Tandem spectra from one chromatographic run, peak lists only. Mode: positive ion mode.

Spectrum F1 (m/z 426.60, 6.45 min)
| m/z | rel. int. |
|---|---|
| 303.42 | 18 |
| 331.45 | 27 |
| 345.48 | 26 |
| 349.47 | 22 |
| 359.47 | 23 |
| 363.50 | 30 |
| 373.50 | 28 |
| 373.53 | 18 |
| 377.50 | 30 |
| 391.53 | 71 |
| 391.56 | 28 |
| 409.56 | 61 |
| 426.60 | 42 |
| 426.64 | 100 |

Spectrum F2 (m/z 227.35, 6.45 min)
| m/z | rel. int. |
|---|---|
| 57.09 | 28 |
| 85.15 | 19 |
| 91.14 | 51 |
| 95.14 | 28 |
| 99.14 | 18 |
| 109.17 | 40 |
| 113.17 | 100 |
| 135.21 | 14 |
| 145.24 | 29 |
| 149.24 | 18 |
| 163.27 | 37 |
| 191.30 | 63 |
| 209.32 | 46 |
| 227.35 | 15 |

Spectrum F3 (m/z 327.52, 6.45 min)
| m/z | rel. int. |
|---|---|
| 133.23 | 20 |
| 141.18 | 27 |
| 145.24 | 27 |
| 249.36 | 21 |
| 250.36 | 22 |
| 265.37 | 27 |
| 293.39 | 21 |
| 293.43 | 30 |
| 296.41 | 43 |
| 309.49 | 38 |
| 310.44 | 42 |
| 311.42 | 28 |
| 311.46 | 29 |
| 327.52 | 100 |

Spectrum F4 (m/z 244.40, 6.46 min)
| m/z | rel. int. |
|---|---|
| 95.18 | 26 |
| 99.14 | 100 |
| 111.19 | 19 |
| 113.17 | 40 |
| 149.24 | 20 |
| 163.27 | 23 |
| 170.22 | 28 |
| 191.30 | 49 |
| 209.32 | 90 |
| 212.29 | 33 |
| 227.32 | 19 |
| 227.35 | 49 |
| 244.41 | 34 |
| 244.45 | 30 |

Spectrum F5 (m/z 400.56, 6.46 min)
| m/z | rel. int. |
|---|---|
| 117.17 | 100 |
| 161.24 | 12 |
| 305.40 | 10 |
| 319.43 | 7 |
| 323.43 | 9 |
| 337.46 | 12 |
| 347.49 | 9 |
| 351.46 | 9 |
| 365.48 | 17 |
| 365.52 | 14 |
| 383.51 | 14 |
| 383.55 | 10 |
| 400.61 | 10 |
| 400.64 | 44 |

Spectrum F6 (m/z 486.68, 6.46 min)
| m/z | rel. int. |
|---|---|
| 173.54 | 56 |
| 375.48 | 45 |
| 375.52 | 51 |
| 389.51 | 47 |
| 393.51 | 53 |
| 393.54 | 44 |
| 407.54 | 57 |
| 421.53 | 60 |
| 421.57 | 64 |
| 435.56 | 59 |
| 435.60 | 94 |
| 453.59 | 100 |
| 453.62 | 99 |
| 454.59 | 48 |

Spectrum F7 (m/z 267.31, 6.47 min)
| m/z | rel. int. |
|---|---|
| 58.12 | 100 |
| 143.21 | 11 |
| 161.22 | 3 |
| 161.26 | 4 |
| 189.28 | 4 |
| 193.28 | 4 |
| 207.31 | 7 |
| 221.34 | 4 |
| 222.21 | 48 |
| 235.33 | 4 |
| 249.36 | 4 |
| 267.31 | 13 |
| 267.39 | 5 |
| 267.48 | 8 |

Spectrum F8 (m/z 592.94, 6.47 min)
| m/z | rel. int. |
|---|---|
| 89.15 | 38 |
| 117.17 | 100 |
| 133.22 | 26 |
| 161.24 | 12 |
| 173.55 | 8 |
| 177.29 | 8 |
| 557.76 | 5 |
| 558.75 | 5 |
| 575.76 | 6 |
| 575.90 | 16 |
| 576.90 | 7 |
| 592.79 | 5 |
| 592.90 | 6 |
| 592.94 | 23 |

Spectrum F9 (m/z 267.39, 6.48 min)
| m/z | rel. int. |
|---|---|
| 58.12 | 100 |
| 119.20 | 6 |
| 143.21 | 15 |
| 161.26 | 8 |
| 189.28 | 10 |
| 193.28 | 7 |
| 207.31 | 12 |
| 221.34 | 6 |
| 222.21 | 50 |
| 235.33 | 8 |
| 249.36 | 8 |
| 267.31 | 13 |
| 267.39 | 11 |
| 267.48 | 19 |

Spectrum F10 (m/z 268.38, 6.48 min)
| m/z | rel. int. |
|---|---|
| 58.12 | 100 |
| 123.20 | 8 |
| 140.21 | 8 |
| 143.21 | 9 |
| 182.26 | 11 |
| 190.27 | 9 |
| 208.30 | 14 |
| 222.33 | 9 |
| 223.35 | 11 |
| 224.21 | 41 |
| 236.33 | 30 |
| 268.38 | 25 |
| 268.42 | 17 |
| 268.44 | 25 |

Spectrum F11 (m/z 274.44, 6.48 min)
| m/z | rel. int. |
|---|---|
| 101.16 | 40 |
| 109.17 | 14 |
| 111.15 | 37 |
| 111.19 | 48 |
| 113.17 | 60 |
| 147.26 | 15 |
| 151.26 | 21 |
| 175.29 | 29 |
| 193.31 | 75 |
| 203.31 | 16 |
| 211.34 | 41 |
| 221.34 | 57 |
| 239.36 | 100 |
| 257.39 | 29 |

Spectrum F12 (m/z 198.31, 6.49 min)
| m/z | rel. int. |
|---|---|
| 93.16 | 3 |
| 96.18 | 4 |
| 110.17 | 4 |
| 121.18 | 3 |
| 124.20 | 100 |
| 138.23 | 23 |
| 152.26 | 2 |
| 166.25 | 9 |
| 198.31 | 33 |

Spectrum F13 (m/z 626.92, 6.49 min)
| m/z | rel. int. |
|---|---|
| 110.17 | 6 |
| 124.20 | 12 |
| 125.18 | 14 |
| 142.23 | 23 |
| 173.54 | 6 |
| 184.28 | 100 |
| 185.28 | 9 |
| 201.27 | 5 |
| 216.34 | 9 |
| 573.77 | 5 |
| 591.80 | 7 |
| 592.80 | 4 |
| 626.88 | 3 |
| 626.93 | 6 |

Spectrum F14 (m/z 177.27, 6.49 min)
| m/z | rel. int. |
|---|---|
| 79.13 | 18 |
| 91.14 | 25 |
| 93.16 | 35 |
| 95.14 | 19 |
| 105.17 | 21 |
| 107.19 | 16 |
| 117.19 | 25 |
| 121.22 | 26 |
| 131.22 | 36 |
| 135.21 | 17 |
| 149.24 | 76 |
| 159.24 | 22 |
| 177.27 | 100 |
| 177.30 | 15 |

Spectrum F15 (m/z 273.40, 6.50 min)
| m/z | rel. int. |
|---|---|
| 101.16 | 43 |
| 111.15 | 53 |
| 111.19 | 55 |
| 113.17 | 70 |
| 177.27 | 57 |
| 193.31 | 66 |
| 201.15 | 56 |
| 205.29 | 39 |
| 211.34 | 44 |
| 221.34 | 49 |
| 233.21 | 84 |
| 237.35 | 35 |
| 239.36 | 86 |
| 273.43 | 100 |

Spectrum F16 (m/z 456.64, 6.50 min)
| m/z | rel. int. |
|---|---|
| 315.44 | 28 |
| 343.46 | 36 |
| 361.49 | 39 |
| 375.52 | 42 |
| 389.51 | 40 |
| 393.54 | 40 |
| 403.54 | 53 |
| 403.57 | 28 |
| 407.54 | 41 |
| 421.57 | 100 |
| 421.60 | 47 |
| 439.60 | 70 |
| 439.63 | 27 |
| 456.64 | 39 |

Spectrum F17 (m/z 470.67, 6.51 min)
| m/z | rel. int. |
|---|---|
| 357.49 | 34 |
| 371.52 | 26 |
| 375.52 | 31 |
| 389.55 | 47 |
| 403.54 | 44 |
| 407.57 | 35 |
| 417.57 | 55 |
| 421.57 | 38 |
| 435.56 | 39 |
| 435.60 | 100 |
| 435.63 | 37 |
| 436.60 | 30 |
| 453.63 | 66 |
| 470.67 | 29 |

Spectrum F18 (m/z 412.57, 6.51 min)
| m/z | rel. int. |
|---|---|
| 317.42 | 40 |
| 331.45 | 36 |
| 331.48 | 50 |
| 335.44 | 39 |
| 349.47 | 54 |
| 349.51 | 35 |
| 359.51 | 55 |
| 363.47 | 42 |
| 377.50 | 90 |
| 377.53 | 100 |
| 395.53 | 79 |
| 395.56 | 78 |
| 412.57 | 65 |
| 412.61 | 46 |

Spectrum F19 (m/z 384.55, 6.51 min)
| m/z | rel. int. |
|---|---|
| 243.34 | 29 |
| 261.37 | 36 |
| 289.39 | 53 |
| 303.42 | 47 |
| 307.42 | 39 |
| 321.45 | 50 |
| 331.45 | 39 |
| 331.48 | 43 |
| 335.44 | 57 |
| 349.47 | 100 |
| 349.51 | 52 |
| 367.50 | 84 |
| 367.54 | 39 |
| 384.55 | 59 |

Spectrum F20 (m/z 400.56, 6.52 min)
| m/z | rel. int. |
|---|---|
| 247.34 | 31 |
| 261.37 | 32 |
| 289.39 | 41 |
| 293.39 | 25 |
| 307.42 | 53 |
| 321.45 | 48 |
| 325.45 | 30 |
| 335.44 | 44 |
| 339.48 | 36 |
| 349.47 | 48 |
| 353.47 | 37 |
| 367.47 | 29 |
| 367.50 | 100 |
| 385.53 | 53 |

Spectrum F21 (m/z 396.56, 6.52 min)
| m/z | rel. int. |
|---|---|
| 273.38 | 39 |
| 301.41 | 38 |
| 315.44 | 38 |
| 315.47 | 35 |
| 319.43 | 44 |
| 333.46 | 55 |
| 343.49 | 36 |
| 361.49 | 80 |
| 361.52 | 59 |
| 379.52 | 100 |
| 379.55 | 46 |
| 396.56 | 70 |
| 396.63 | 45 |
| 396.67 | 49 |

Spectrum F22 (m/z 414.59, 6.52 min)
| m/z | rel. int. |
|---|---|
| 321.42 | 42 |
| 321.45 | 45 |
| 335.48 | 46 |
| 349.44 | 36 |
| 349.47 | 41 |
| 353.47 | 43 |
| 353.51 | 39 |
| 363.50 | 68 |
| 367.47 | 35 |
| 367.50 | 55 |
| 381.50 | 77 |
| 381.53 | 100 |
| 399.52 | 39 |
| 399.56 | 49 |

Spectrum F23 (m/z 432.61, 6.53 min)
| m/z | rel. int. |
|---|---|
| 84.13 | 32 |
| 116.19 | 45 |
| 146.26 | 46 |
| 241.36 | 100 |
| 259.39 | 65 |
| 269.38 | 79 |
| 287.41 | 53 |
| 337.46 | 32 |
| 351.49 | 32 |
| 365.49 | 36 |
| 379.51 | 39 |
| 397.54 | 72 |
| 414.63 | 40 |
| 432.67 | 67 |

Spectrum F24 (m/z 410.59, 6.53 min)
| m/z | rel. int. |
|---|---|
| 229.35 | 29 |
| 315.43 | 36 |
| 329.46 | 46 |
| 347.49 | 39 |
| 357.49 | 29 |
| 361.49 | 29 |
| 375.52 | 88 |
| 392.56 | 27 |
| 393.51 | 29 |
| 393.54 | 100 |
| 410.55 | 40 |
| 410.59 | 86 |
| 410.62 | 31 |
| 410.66 | 26 |

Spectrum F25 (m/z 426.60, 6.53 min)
| m/z | rel. int. |
|---|---|
| 313.42 | 28 |
| 331.45 | 34 |
| 345.48 | 44 |
| 349.47 | 37 |
| 359.47 | 29 |
| 363.50 | 45 |
| 373.50 | 43 |
| 377.50 | 41 |
| 391.53 | 96 |
| 391.56 | 49 |
| 409.56 | 100 |
| 409.59 | 27 |
| 426.60 | 63 |
| 426.64 | 28 |

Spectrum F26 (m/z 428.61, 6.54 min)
| m/z | rel. int. |
|---|---|
| 289.39 | 23 |
| 317.42 | 33 |
| 335.44 | 54 |
| 349.47 | 36 |
| 353.47 | 30 |
| 363.47 | 49 |
| 363.50 | 26 |
| 367.50 | 39 |
| 377.50 | 42 |
| 377.53 | 39 |
| 381.50 | 40 |
| 395.53 | 100 |
| 395.56 | 54 |
| 413.55 | 52 |

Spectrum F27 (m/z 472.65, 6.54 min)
| m/z | rel. int. |
|---|---|
| 359.47 | 39 |
| 359.50 | 36 |
| 377.50 | 49 |
| 391.53 | 46 |
| 405.52 | 43 |
| 405.56 | 34 |
| 409.55 | 39 |
| 419.55 | 41 |
| 419.59 | 73 |
| 423.55 | 55 |
| 437.58 | 100 |
| 437.61 | 97 |
| 455.61 | 61 |
| 455.64 | 44 |

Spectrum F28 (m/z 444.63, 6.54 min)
| m/z | rel. int. |
|---|---|
| 244.40 | 66 |
| 303.42 | 29 |
| 331.45 | 32 |
| 349.47 | 43 |
| 363.50 | 42 |
| 377.50 | 44 |
| 381.53 | 33 |
| 391.53 | 52 |
| 391.56 | 26 |
| 395.53 | 46 |
| 409.56 | 100 |
| 409.59 | 27 |
| 427.58 | 53 |
| 444.70 | 36 |

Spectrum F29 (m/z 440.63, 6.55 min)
| m/z | rel. int. |
|---|---|
| 347.46 | 49 |
| 361.49 | 55 |
| 361.52 | 32 |
| 375.48 | 36 |
| 375.52 | 27 |
| 379.51 | 43 |
| 389.51 | 40 |
| 389.55 | 49 |
| 393.51 | 48 |
| 393.54 | 27 |
| 407.54 | 100 |
| 407.57 | 80 |
| 425.57 | 73 |
| 425.60 | 51 |

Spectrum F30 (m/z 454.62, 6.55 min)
| m/z | rel. int. |
|---|---|
| 127.16 | 32 |
| 221.17 | 100 |
| 359.47 | 27 |
| 359.51 | 28 |
| 373.53 | 31 |
| 391.53 | 30 |
| 401.56 | 41 |
| 419.55 | 66 |
| 419.59 | 68 |
| 437.43 | 44 |
| 437.58 | 57 |
| 437.62 | 48 |
| 454.62 | 38 |
| 454.66 | 40 |

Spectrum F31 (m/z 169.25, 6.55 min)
| m/z | rel. int. |
|---|---|
| 55.07 | 11 |
| 57.09 | 7 |
| 67.12 | 12 |
| 79.13 | 5 |
| 81.15 | 34 |
| 83.13 | 6 |
| 95.14 | 13 |
| 95.18 | 51 |
| 99.18 | 5 |
| 109.17 | 18 |
| 123.20 | 36 |
| 137.20 | 6 |
| 141.23 | 100 |
| 169.25 | 14 |

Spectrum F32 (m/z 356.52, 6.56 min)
| m/z | rel. int. |
|---|---|
| 158.23 | 100 |
| 159.24 | 27 |
| 218.31 | 15 |
| 229.21 | 19 |
| 237.23 | 27 |
| 247.34 | 13 |
| 261.37 | 8 |
| 265.25 | 15 |
| 293.43 | 8 |
| 297.31 | 45 |
| 321.45 | 17 |
| 339.48 | 16 |
| 356.44 | 19 |
| 356.57 | 12 |

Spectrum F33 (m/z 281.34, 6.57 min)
| m/z | rel. int. |
|---|---|
| 60.14 | 12 |
| 143.21 | 14 |
| 161.22 | 4 |
| 173.54 | 8 |
| 179.26 | 5 |
| 203.27 | 5 |
| 203.31 | 5 |
| 221.30 | 6 |
| 221.34 | 5 |
| 222.21 | 100 |
| 249.33 | 5 |
| 263.39 | 5 |
| 281.34 | 15 |
| 281.42 | 7 |

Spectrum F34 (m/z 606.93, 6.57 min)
| m/z | rel. int. |
|---|---|
| 86.18 | 8 |
| 87.13 | 15 |
| 89.15 | 9 |
| 103.14 | 54 |
| 104.15 | 10 |
| 117.17 | 100 |
| 118.17 | 28 |
| 167.24 | 9 |
| 173.54 | 53 |
| 180.28 | 8 |
| 545.74 | 9 |
| 559.74 | 8 |
| 573.76 | 8 |
| 591.76 | 8 |

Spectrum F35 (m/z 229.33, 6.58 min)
| m/z | rel. int. |
|---|---|
| 79.13 | 15 |
| 105.17 | 12 |
| 109.17 | 18 |
| 123.20 | 36 |
| 133.20 | 11 |
| 137.23 | 12 |
| 147.23 | 17 |
| 151.22 | 100 |
| 165.25 | 37 |
| 169.25 | 92 |
| 183.28 | 11 |
| 193.28 | 41 |
| 211.31 | 63 |
| 229.35 | 10 |

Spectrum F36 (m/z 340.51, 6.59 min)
| m/z | rel. int. |
|---|---|
| 80.13 | 14 |
| 95.18 | 26 |
| 133.23 | 12 |
| 161.26 | 13 |
| 175.29 | 31 |
| 202.32 | 20 |
| 203.31 | 28 |
| 207.34 | 16 |
| 234.38 | 15 |
| 262.40 | 17 |
| 294.46 | 63 |
| 295.47 | 11 |
| 308.45 | 10 |
| 340.51 | 100 |

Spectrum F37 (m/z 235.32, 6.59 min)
| m/z | rel. int. |
|---|---|
| 101.16 | 1 |
| 175.25 | 1 |
| 203.23 | 1 |
| 206.29 | 16 |
| 207.30 | 21 |
| 235.29 | 1 |
| 235.30 | 1 |
| 235.32 | 100 |
| 235.34 | 1 |
| 235.37 | 1 |

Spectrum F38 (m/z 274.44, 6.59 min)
| m/z | rel. int. |
|---|---|
| 69.14 | 26 |
| 86.18 | 33 |
| 163.21 | 50 |
| 167.24 | 9 |
| 174.24 | 11 |
| 181.27 | 11 |
| 199.28 | 15 |
| 202.26 | 60 |
| 216.33 | 20 |
| 220.33 | 10 |
| 231.34 | 100 |
| 234.32 | 64 |
| 241.35 | 8 |
| 248.39 | 38 |

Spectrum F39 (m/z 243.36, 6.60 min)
| m/z | rel. int. |
|---|---|
| 95.14 | 10 |
| 105.17 | 11 |
| 111.15 | 12 |
| 119.20 | 14 |
| 123.20 | 21 |
| 137.23 | 13 |
| 147.23 | 44 |
| 151.22 | 67 |
| 165.25 | 100 |
| 169.25 | 58 |
| 175.25 | 13 |
| 183.28 | 25 |
| 193.28 | 69 |
| 211.31 | 81 |

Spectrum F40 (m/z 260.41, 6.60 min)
| m/z | rel. int. |
|---|---|
| 111.15 | 6 |
| 119.20 | 5 |
| 123.20 | 3 |
| 137.23 | 3 |
| 147.23 | 18 |
| 151.23 | 17 |
| 165.25 | 51 |
| 169.25 | 17 |
| 175.25 | 8 |
| 183.28 | 18 |
| 193.28 | 40 |
| 211.31 | 100 |
| 229.33 | 6 |
| 260.46 | 5 |

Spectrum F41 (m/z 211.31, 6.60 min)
| m/z | rel. int. |
|---|---|
| 55.07 | 18 |
| 83.13 | 16 |
| 95.14 | 17 |
| 105.17 | 14 |
| 111.15 | 24 |
| 119.20 | 18 |
| 123.20 | 16 |
| 137.23 | 12 |
| 147.23 | 38 |
| 151.22 | 39 |
| 165.25 | 100 |
| 169.25 | 18 |
| 193.28 | 55 |
| 211.31 | 20 |

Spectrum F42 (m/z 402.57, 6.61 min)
| m/z | rel. int. |
|---|---|
| 261.37 | 39 |
| 289.39 | 41 |
| 307.42 | 57 |
| 321.45 | 37 |
| 325.45 | 34 |
| 335.44 | 46 |
| 339.48 | 47 |
| 349.47 | 47 |
| 353.47 | 46 |
| 367.50 | 100 |
| 385.44 | 80 |
| 385.53 | 45 |
| 402.63 | 59 |
| 402.66 | 70 |

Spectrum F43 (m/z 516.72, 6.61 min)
| m/z | rel. int. |
|---|---|
| 131.22 | 29 |
| 173.54 | 48 |
| 263.39 | 64 |
| 403.54 | 34 |
| 421.57 | 46 |
| 449.59 | 59 |
| 463.62 | 55 |
| 463.66 | 50 |
| 467.62 | 30 |
| 481.61 | 46 |
| 481.65 | 100 |
| 481.68 | 31 |
| 482.65 | 38 |
| 499.67 | 32 |

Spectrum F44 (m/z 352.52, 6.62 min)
| m/z | rel. int. |
|---|---|
| 229.35 | 17 |
| 257.37 | 15 |
| 271.40 | 15 |
| 275.40 | 21 |
| 289.43 | 20 |
| 317.45 | 24 |
| 320.43 | 18 |
| 335.44 | 17 |
| 335.48 | 39 |
| 352.49 | 31 |
| 352.52 | 34 |
| 352.56 | 30 |
| 352.60 | 100 |
| 352.63 | 15 |

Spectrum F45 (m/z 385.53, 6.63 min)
| m/z | rel. int. |
|---|---|
| 219.32 | 29 |
| 247.34 | 27 |
| 273.38 | 32 |
| 291.41 | 42 |
| 305.44 | 39 |
| 307.42 | 33 |
| 319.43 | 29 |
| 323.43 | 35 |
| 323.47 | 41 |
| 333.46 | 47 |
| 351.46 | 36 |
| 351.49 | 100 |
| 369.48 | 40 |
| 369.52 | 65 |

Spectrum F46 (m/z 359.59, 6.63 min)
| m/z | rel. int. |
|---|---|
| 107.19 | 13 |
| 122.22 | 16 |
| 133.23 | 19 |
| 135.21 | 18 |
| 149.24 | 21 |
| 161.26 | 19 |
| 164.27 | 17 |
| 176.28 | 11 |
| 178.30 | 10 |
| 196.33 | 11 |
| 205.34 | 56 |
| 311.42 | 10 |
| 325.45 | 17 |
| 359.59 | 100 |

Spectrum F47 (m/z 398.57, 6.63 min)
| m/z | rel. int. |
|---|---|
| 259.35 | 37 |
| 277.38 | 37 |
| 305.40 | 46 |
| 305.44 | 38 |
| 319.43 | 42 |
| 323.43 | 42 |
| 333.43 | 46 |
| 337.46 | 60 |
| 347.49 | 61 |
| 351.46 | 43 |
| 365.49 | 100 |
| 365.52 | 90 |
| 383.51 | 69 |
| 383.55 | 54 |

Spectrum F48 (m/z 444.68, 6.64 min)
| m/z | rel. int. |
|---|---|
| 117.17 | 100 |
| 118.18 | 4 |
| 161.24 | 11 |
| 202.31 | 15 |
| 331.45 | 4 |
| 377.50 | 4 |
| 381.53 | 4 |
| 391.53 | 4 |
| 391.56 | 4 |
| 395.53 | 4 |
| 409.56 | 10 |
| 409.59 | 4 |
| 427.58 | 5 |
| 444.69 | 11 |

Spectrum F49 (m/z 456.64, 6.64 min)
| m/z | rel. int. |
|---|---|
| 343.46 | 32 |
| 361.49 | 40 |
| 375.52 | 36 |
| 379.51 | 30 |
| 389.51 | 38 |
| 393.54 | 34 |
| 403.54 | 43 |
| 403.57 | 32 |
| 407.54 | 39 |
| 421.57 | 100 |
| 421.60 | 44 |
| 439.60 | 60 |
| 439.63 | 23 |
| 456.64 | 33 |

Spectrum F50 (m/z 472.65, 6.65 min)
| m/z | rel. int. |
|---|---|
| 377.50 | 49 |
| 391.53 | 48 |
| 391.56 | 43 |
| 405.52 | 47 |
| 405.56 | 42 |
| 409.55 | 41 |
| 419.55 | 49 |
| 419.59 | 69 |
| 423.55 | 42 |
| 437.58 | 97 |
| 437.61 | 100 |
| 455.61 | 42 |
| 455.64 | 42 |
| 472.70 | 53 |

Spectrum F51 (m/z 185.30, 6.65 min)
| m/z | rel. int. |
|---|---|
| 57.09 | 100 |
| 67.12 | 6 |
| 79.13 | 19 |
| 85.04 | 7 |
| 93.16 | 29 |
| 95.14 | 13 |
| 105.17 | 19 |
| 107.19 | 52 |
| 111.19 | 9 |
| 121.22 | 28 |
| 131.22 | 10 |
| 139.21 | 6 |
| 149.24 | 72 |
| 167.27 | 44 |

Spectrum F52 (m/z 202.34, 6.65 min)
| m/z | rel. int. |
|---|---|
| 57.09 | 48 |
| 79.13 | 7 |
| 93.16 | 21 |
| 95.14 | 9 |
| 105.17 | 16 |
| 107.19 | 39 |
| 111.19 | 6 |
| 121.22 | 24 |
| 131.22 | 7 |
| 149.24 | 74 |
| 152.23 | 5 |
| 167.27 | 100 |
| 185.30 | 54 |
| 202.29 | 9 |

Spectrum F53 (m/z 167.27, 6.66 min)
| m/z | rel. int. |
|---|---|
| 57.09 | 9 |
| 79.13 | 8 |
| 85.04 | 7 |
| 93.16 | 7 |
| 95.14 | 8 |
| 105.17 | 4 |
| 107.16 | 100 |
| 107.19 | 12 |
| 109.17 | 3 |
| 121.22 | 6 |
| 131.22 | 2 |
| 149.24 | 12 |
| 167.24 | 4 |
| 167.27 | 7 |

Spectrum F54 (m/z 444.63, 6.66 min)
| m/z | rel. int. |
|---|---|
| 117.17 | 100 |
| 161.24 | 12 |
| 202.31 | 23 |
| 331.45 | 11 |
| 349.47 | 12 |
| 363.50 | 11 |
| 377.50 | 14 |
| 381.53 | 8 |
| 391.53 | 14 |
| 395.53 | 12 |
| 409.56 | 28 |
| 409.59 | 9 |
| 427.58 | 13 |
| 444.68 | 13 |

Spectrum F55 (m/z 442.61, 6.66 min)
| m/z | rel. int. |
|---|---|
| 117.17 | 100 |
| 161.24 | 13 |
| 202.31 | 23 |
| 331.45 | 15 |
| 349.47 | 19 |
| 363.50 | 18 |
| 377.50 | 17 |
| 381.53 | 16 |
| 391.53 | 19 |
| 395.53 | 16 |
| 408.58 | 12 |
| 409.55 | 40 |
| 409.59 | 11 |
| 427.58 | 22 |

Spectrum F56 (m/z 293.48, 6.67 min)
| m/z | rel. int. |
|---|---|
| 86.18 | 20 |
| 120.20 | 100 |
| 145.24 | 6 |
| 146.26 | 28 |
| 159.24 | 6 |
| 173.27 | 5 |
| 215.32 | 6 |
| 233.35 | 8 |
| 234.34 | 6 |
| 262.37 | 7 |
| 276.40 | 10 |
| 293.43 | 10 |
| 293.48 | 8 |
| 293.52 | 8 |

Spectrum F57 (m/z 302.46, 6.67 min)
| m/z | rel. int. |
|---|---|
| 121.22 | 10 |
| 133.23 | 18 |
| 167.24 | 11 |
| 179.28 | 22 |
| 189.28 | 13 |
| 207.31 | 37 |
| 221.34 | 10 |
| 235.33 | 48 |
| 239.36 | 12 |
| 253.36 | 63 |
| 267.39 | 35 |
| 285.42 | 19 |
| 302.47 | 11 |
| 302.51 | 100 |

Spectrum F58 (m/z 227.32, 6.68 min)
| m/z | rel. int. |
|---|---|
| 79.13 | 2 |
| 93.16 | 3 |
| 107.16 | 84 |
| 121.18 | 4 |
| 121.22 | 2 |
| 123.20 | 3 |
| 139.21 | 5 |
| 149.24 | 3 |
| 153.21 | 30 |
| 163.27 | 3 |
| 167.24 | 100 |
| 167.27 | 3 |
| 191.30 | 7 |
| 209.32 | 4 |

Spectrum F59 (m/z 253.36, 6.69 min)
| m/z | rel. int. |
|---|---|
| 95.14 | 10 |
| 105.17 | 10 |
| 119.20 | 8 |
| 133.20 | 9 |
| 147.23 | 13 |
| 165.25 | 8 |
| 175.25 | 14 |
| 177.27 | 11 |
| 179.25 | 8 |
| 193.28 | 36 |
| 207.31 | 12 |
| 211.31 | 100 |
| 221.30 | 15 |
| 253.36 | 49 |

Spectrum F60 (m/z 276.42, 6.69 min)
| m/z | rel. int. |
|---|---|
| 69.14 | 9 |
| 107.16 | 17 |
| 111.15 | 5 |
| 111.19 | 9 |
| 125.22 | 8 |
| 153.21 | 9 |
| 153.24 | 8 |
| 167.24 | 100 |
| 171.27 | 21 |
| 208.32 | 5 |
| 227.32 | 23 |
| 241.35 | 27 |
| 276.45 | 6 |
| 276.47 | 7 |

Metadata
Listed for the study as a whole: Synechococcus, environmental samples
Instrument: Orbitrap ID-X
Sample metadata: method: Orbitrap ID-X, positive mode, MS2; extract: PPL solid-phase extraction; material: marine dissolved organic matter
Project: DOM Interlab-LCMS 2021 - lab13
